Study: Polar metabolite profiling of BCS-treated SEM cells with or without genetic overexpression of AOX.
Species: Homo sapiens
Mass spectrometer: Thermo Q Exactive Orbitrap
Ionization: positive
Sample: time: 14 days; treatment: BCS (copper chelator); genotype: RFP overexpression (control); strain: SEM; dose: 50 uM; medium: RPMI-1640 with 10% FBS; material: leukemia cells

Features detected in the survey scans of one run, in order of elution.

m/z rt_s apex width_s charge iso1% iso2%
199.116 307 9.4e4 22 - - -
217.139 307 9.2e4 13 - - -
103.054 307 9.1e4 19 - - -
152.107 307 6.5e4 19 - - -
302.988 307 6.0e4 44 - - -
93.070 307 4.9e4 12 - - -
123.091 307 4.2e4 16 - - -
179.063 307 3.7e4 29 - - -
327.076 307 3.6e4 34 - - -
155.056 309 2.2e5 18 - - -
202.071 309 1.6e5 13 - - -
178.117 309 1.2e5 16 - - -
98.077 309 5.6e4 20 - - -
190.086 309 5.5e4 16 - - -
276.179 309 4.1e4 20 - - -
207.112 309 3.5e4 10 - - -
89.996 310 4.1e5 66 - - -
111.081 310 3.7e5 18 - - -
572.081 310 1.6e5 19 - - -
414.057 310 1.1e5 54 - - -
562.054 310 1.0e5 16 - - -
413.934 310 8.6e4 18 - - -
442.035 310 7.7e4 38 - - -
413.917 310 7.0e4 23 - - -
493.980 310 4.4e4 7 - - -
127.061 310 4.4e4 10 - - -
198.112 310 3.9e4 12 - - -
115.050 310 3.7e4 15 - - -
130.122 310 3.4e4 19 - - -
350.985 312 1.2e5 56 - - -
90.108 312 1.2e5 41 - - -
381.991 312 1.0e5 18 - - -
114.072 312 7.4e4 15 - - -
109.101 312 3.9e4 26 - - -
176.174 312 3.8e4 15 - - -
103.500 313 1.9e5 22 - - -
140.016 313 7.3e4 41 - - -
144.174 313 5.4e4 26 - - -
397.979 313 5.3e4 31 - - -
90.218 313 4.8e4 44 - - -
